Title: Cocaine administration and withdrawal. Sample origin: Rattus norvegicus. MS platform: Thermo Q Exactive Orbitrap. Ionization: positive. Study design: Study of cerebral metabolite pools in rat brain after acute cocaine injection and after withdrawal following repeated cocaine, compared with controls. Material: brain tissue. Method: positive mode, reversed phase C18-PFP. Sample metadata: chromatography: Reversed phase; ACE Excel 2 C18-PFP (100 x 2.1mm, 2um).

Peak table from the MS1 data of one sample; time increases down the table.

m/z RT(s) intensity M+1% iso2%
938.1 262 4.4e4 - -
380.4 262 3.4e4 - -
841.5 262 3.2e4 42 -
865.8 262 1.2e5 - -
568.8 262 4.4e4 - -
968.0 262 3.2e4 - -
864.8 263 4.0e4 - -
583.8 263 3.9e4 - -
943.2 263 3.7e4 - -
570.4 263 6.5e4 - -
441.0 263 5.0e4 - -
117.2 263 4.7e4 - -
160.3 263 3.9e4 - -
577.3 263 3.7e4 - -
93.0 263 8.1e4 - -
175.0 263 5.0e4 - -
242.0 264 1.1e5 - -
585.2 264 8.0e4 - -
590.9 264 6.4e4 59 -
451.9 264 6.3e4 - -
231.1 264 5.6e4 - -
919.4 264 5.3e4 - -
995.7 264 4.7e4 - -
97.9 264 3.3e4 - -
997.6 264 9.9e4 58 -
987.1 264 7.5e4 - -
866.5 264 4.6e4 - -
942.4 264 4.0e4 - -
95.2 264 3.5e4 - -
950.6 264 3.4e4 - -
988.1 265 1.5e5 63 -
976.2 265 1.3e5 - -
916.3 265 1.0e5 89 -
987.5 265 9.3e4 - -
928.8 265 9.1e4 - -
926.9 265 8.9e4 78 -
935.8 265 7.3e4 65 -
984.1 265 7.3e4 92 -
938.7 265 6.5e4 - -
934.8 265 6.2e4 - -
867.4 265 5.5e4 - -
859.7 265 5.2e4 - -
958.8 265 5.2e4 65 -
937.6 265 4.6e4 - -
974.3 265 4.4e4 - -
452.4 265 4.3e4 - -
450.1 265 3.7e4 - -
347.1 265 3.1e4 - -
929.7 265 1.5e5 - -
916.8 265 1.1e5 33 -
944.2 265 8.7e4 55 -
927.5 265 7.3e4 - -
952.3 265 7.1e4 - -
463.0 265 6.5e4 45 -
854.6 265 6.0e4 - -
770.9 265 5.3e4 - -
913.8 265 5.3e4 - -
865.4 265 5.1e4 - -
933.6 265 4.9e4 - -
968.8 265 4.6e4 - -
860.2 265 3.7e4 63 -
454.4 265 3.7e4 - -
751.8 265 3.4e4 - -
832.5 265 3.3e4 - -
316.2 265 3.2e4 - -
593.8 265 3.2e4 - -
838.4 265 3.2e4 - -
827.1 266 4.8e4 - -
765.6 266 4.6e4 - -
932.6 266 4.6e4 - -
759.5 266 4.5e4 46 -
772.9 266 4.2e4 - -
332.1 266 3.3e4 - -
777.9 266 3.3e4 66 -
625.8 266 1.1e5 - -
474.1 266 1.0e5 50 -
986.0 266 5.4e4 - -
980.4 266 5.2e4 - -
614.4 266 3.9e4 - -
944.6 266 3.6e4 93 -
230.2 267 3.8e4 - -
991.4 267 9.1e4 69 -
997.5 267 6.4e4 - -
992.8 267 6.0e4 73 -
488.3 267 3.9e4 - -
206.9 267 3.6e4 - -
999.2 267 5.2e4 - -
480.8 267 4.3e4 - -
115.2 267 3.7e4 - -
209.2 267 3.5e4 - -
649.3 267 3.2e4 - -
971.6 268 1.4e5 - -
655.5 268 1.2e5 - -
970.8 268 9.6e4 - -
491.8 268 6.4e4 34 -
487.3 268 4.9e4 - -
655.0 268 4.7e4 - -
482.9 268 3.5e4 - -
478.7 268 3.3e4 - -
502.6 269 5.1e4 - -
664.2 269 4.2e4 - -
498.5 269 4.1e4 - -
924.0 269 3.7e4 - -
490.0 269 3.7e4 - -
671.6 269 3.6e4 - -
670.0 269 9.7e4 - -
95.6 269 7.1e4 - -
290.2 269 5.8e4 - -
944.2 269 5.3e4 - -
946.5 269 4.4e4 - -
843.0 269 4.4e4 - -
517.9 269 9.5e4 46 -
851.2 269 8.7e4 55 -
775.4 269 7.5e4 - -
877.1 269 7.0e4 - -
776.3 269 6.7e4 - -
852.9 269 5.5e4 - -
884.3 269 5.4e4 54 -
513.7 269 5.3e4 46 -
505.1 269 4.2e4 - -
864.2 269 3.6e4 - -
895.5 269 3.5e4 - -
938.5 269 3.5e4 - -
781.2 269 3.5e4 - -
809.6 270 1.4e5 53 -
865.5 270 1.2e5 82 -
770.3 270 1.2e5 - -
187.0 270 1.1e5 - -
775.7 270 1.0e5 - -
871.6 270 1.0e5 - -
805.5 270 9.7e4 - -
684.6 270 8.7e4 - -
812.7 270 7.2e4 49 -
751.3 270 6.7e4 52 -
789.2 270 6.3e4 53 -
872.9 270 6.2e4 86 -
883.3 270 5.9e4 - -
824.7 270 5.9e4 - -
791.0 270 5.7e4 - -
791.9 270 5.4e4 53 -
933.1 270 5.3e4 81 -
804.8 270 5.2e4 - -
932.2 270 5.0e4 - -
940.4 270 4.6e4 - -
788.1 270 4.5e4 - -
854.9 270 4.5e4 - -
746.7 270 4.3e4 - -
808.2 270 4.1e4 - -
875.5 270 4.0e4 - -
889.9 270 4.0e4 62 -
846.0 270 4.0e4 73 -
756.7 270 3.8e4 - -
879.2 270 3.7e4 71 -
939.4 270 3.6e4 - -
762.5 270 3.4e4 44 -
858.9 270 3.3e4 73 -
868.6 270 3.2e4 76 -
809.0 270 1.3e5 64 -
803.4 270 1.1e5 52 -
465.2 270 8.3e4 37 -
806.1 270 7.4e4 - -
811.3 270 7.4e4 - -
699.1 270 6.8e4 - -
784.3 270 6.6e4 - -
819.1 270 6.5e4 - -
820.4 270 6.3e4 81 -
873.4 270 6.3e4 - -
872.2 270 6.0e4 - -
520.6 270 5.8e4 20 -
816.2 270 5.4e4 62 -
524.5 270 4.9e4 - -
888.0 270 4.6e4 77 -
881.5 270 4.5e4 55 -
824.2 270 4.1e4 64 -
778.2 270 3.9e4 - -
866.9 270 3.8e4 41 -
886.5 270 3.5e4 - -
529.1 271 1.2e5 45 -
255.3 271 1.1e5 - -
247.2 271 7.2e4 - -
818.2 271 6.7e4 - -
876.3 271 5.7e4 - -
815.3 271 5.4e4 - -
861.0 271 5.0e4 - -
716.0 271 4.7e4 70 -
823.7 271 4.5e4 - -
880.6 271 4.2e4 - -
449.4 271 4.2e4 - -
793.9 271 4.0e4 - -
726.3 271 4.0e4 - -
516.2 271 3.9e4 - -
709.0 271 3.4e4 - -
846.7 271 3.3e4 - -
470.9 271 3.3e4 - -
862.4 271 3.3e4 53 -
704.5 271 3.2e4 46 -
713.8 271 1.3e5 - -
531.4 271 4.8e4 35 -
702.5 271 4.5e4 - -
536.7 271 4.3e4 - -
723.6 271 4.0e4 - -
715.2 271 3.4e4 - -
208.2 272 1.5e5 - -
210.2 272 1.3e5 - -
838.9 272 1.1e5 55 -
830.5 272 8.3e4 40 -
541.4 272 4.2e4 - -
797.6 272 4.1e4 - -
841.8 272 4.0e4 - -
522.7 272 4.0e4 - -
920.2 272 3.7e4 - -
134.2 272 3.4e4 - -
433.1 272 3.2e4 - -
728.8 272 6.7e4 - -
533.8 272 6.0e4 28 -
231.2 272 5.9e4 - -
433.6 272 4.4e4 - -
268.2 272 4.3e4 - -
538.1 272 4.2e4 - -
546.9 272 4.4e4 - -
322.2 272 3.9e4 - -
548.9 272 3.4e4 - -
534.3 272 3.2e4 - -
557.8 273 7.4e4 50 -
743.3 273 7.4e4 - -
795.1 273 6.1e4 44 -
795.8 273 5.4e4 - -
887.0 273 4.7e4 - -
787.1 273 4.4e4 - -
559.2 273 4.2e4 - -
544.9 273 3.8e4 - -
125.2 273 3.3e4 - -
179.4 273 3.3e4 - -
568.8 274 7.4e4 44 26
332.1 274 7.0e4 - -
315.2 274 5.1e4 - -
313.1 274 3.5e4 - -
248.1 274 3.4e4 - -
462.0 274 3.1e4 - -
331.0 274 1.4e5 - -
314.2 274 8.4e4 - -
330.3 274 5.3e4 - -
772.6 274 4.9e4 - -
571.6 274 3.5e4 - -
560.4 274 3.4e4 - -
575.5 274 6.8e4 41 -
579.6 274 6.0e4 - -
904.6 274 3.9e4 75 -
261.2 274 3.9e4 - -
822.0 275 1.4e5 - -
192.2 275 1.0e5 - -
96.0 275 8.2e4 - -
911.4 275 7.7e4 41 -
834.5 275 6.7e4 - -
925.7 275 6.3e4 - -
582.1 275 6.0e4 29 -
906.3 275 5.4e4 76 -
580.5 275 4.6e4 - -
900.2 275 4.4e4 - -
479.6 275 4.2e4 - -
829.5 275 4.1e4 - -
480.4 275 3.5e4 - -
897.8 275 3.4e4 - -
833.1 275 1.4e5 - -
890.2 275 1.3e5 - -
827.7 275 1.2e5 - -
902.9 275 8.5e4 20 -
488.5 275 6.6e4 - -
833.5 275 6.2e4 - -
590.9 275 5.6e4 - -
901.8 275 4.0e4 - -
597.7 275 3.9e4 - -
834.9 276 6.1e4 - -
593.2 276 5.2e4 - -
489.4 276 5.1e4 - -
837.1 276 3.4e4 - -
910.7 276 3.3e4 - -
497.3 276 9.4e4 - -
617.2 276 9.3e4 44 -
408.3 276 6.5e4 - -
612.6 276 5.7e4 - -
494.2 276 4.0e4 - -
616.5 276 3.2e4 - -
619.3 277 5.8e4 - -
627.7 277 5.4e4 - -
608.6 277 5.2e4 53 -
615.2 277 4.9e4 - -
211.1 277 4.0e4 - -
506.1 277 1.2e5 - -
623.8 277 6.3e4 - -
174.2 277 4.7e4 - -
508.3 277 4.2e4 - -
620.2 277 3.9e4 - -
194.1 277 3.9e4 - -
254.2 277 1.3e5 - -
639.2 277 1.0e5 - -
514.9 277 9.8e4 - -
511.5 277 4.7e4 42 -
630.5 277 4.6e4 - -
626.2 277 4.5e4 - -
634.6 277 3.8e4 - -
503.3 277 3.6e4 - -
523.8 278 1.3e5 - -
317.3 278 5.3e4 - -
269.0 278 5.2e4 - -
316.2 278 4.8e4 - -
389.2 278 4.0e4 - -
318.2 278 3.6e4 - -
510.3 278 3.5e4 - -
646.3 278 3.4e4 - -
208.0 278 1.2e5 - -
524.7 278 7.4e4 48 -
650.2 278 7.1e4 46 -
191.1 278 5.3e4 - -
529.2 278 4.9e4 - -
241.2 278 4.5e4 - -
641.4 278 4.1e4 - -
177.0 279 1.5e5 - -
532.6 279 1.2e5 - -
661.1 279 1.0e5 - -
533.5 279 8.0e4 - -
518.8 279 4.7e4 - -
522.1 279 3.9e4 - -
672.1 279 7.9e4 - -
534.4 279 4.7e4 - -
667.8 279 4.5e4 35 -
659.2 279 3.7e4 44 -
656.6 279 3.7e4 - -
527.7 279 3.5e4 - -
541.4 280 1.5e5 - -
542.4 280 9.0e4 - -
204.2 280 8.5e4 - -
536.4 280 6.3e4 - -
549.6 280 5.4e4 - -
531.0 280 4.0e4 - -
679.1 280 3.5e4 - -
683.2 280 8.9e4 39 -
555.6 280 6.3e4 - -
685.3 280 4.7e4 43 -
694.4 280 1.1e5 - -
561.0 280 6.7e4 - -
544.9 280 4.1e4 45 -
700.5 280 4.1e4 - -
89.3 280 4.1e4 - -
547.5 280 3.4e4 - -
173.0 281 1.2e5 - -
705.1 281 9.0e4 48 -
564.2 281 8.7e4 58 -
566.0 281 5.9e4 - -
557.4 281 5.3e4 - -
696.5 281 4.7e4 - -
553.8 281 3.8e4 - -
476.2 281 3.7e4 - -
692.4 281 3.3e4 - -
690.1 281 3.2e4 - -
716.4 281 7.2e4 - -
573.5 281 6.6e4 - -
561.9 281 4.6e4 - -
711.8 281 4.1e4 - -
572.8 281 4.0e4 - -
727.2 282 1.0e5 - -
578.6 282 9.6e4 36 -
582.4 282 9.4e4 - -
569.7 282 7.9e4 57 -
571.7 282 5.1e4 - -
328.3 282 4.0e4 - -
707.5 282 3.7e4 - -
322.1 282 3.6e4 - -
485.2 282 3.1e4 - -
582.0 282 1.0e5 - -
491.0 282 7.8e4 - -
587.4 282 7.1e4 - -
584.1 282 4.8e4 - -
492.3 282 4.5e4 - -
722.9 282 3.8e4 36 -
176.2 282 3.8e4 - -
435.2 282 3.2e4 - -
590.9 282 8.6e4 - -
498.3 282 8.4e4 - -
738.2 282 7.5e4 66 -
499.5 282 5.7e4 - -
599.1 282 5.4e4 - -
580.5 282 5.2e4 - -
484.2 282 3.6e4 - -
600.4 282 3.6e4 - -
491.6 282 3.2e4 - -
605.1 283 1.2e5 33 -
205.0 283 9.5e4 - -
599.7 283 9.5e4 - -
749.1 283 8.8e4 - -
596.2 283 8.4e4 59 -
608.8 283 6.6e4 - -
598.2 283 6.4e4 - -
495.8 283 4.2e4 - -
507.4 283 4.1e4 - -
307.3 283 3.9e4 - -
510.9 283 3.2e4 - -
513.0 283 1.4e5 54 -
520.3 283 1.3e5 - -
505.7 283 1.1e5 50 -
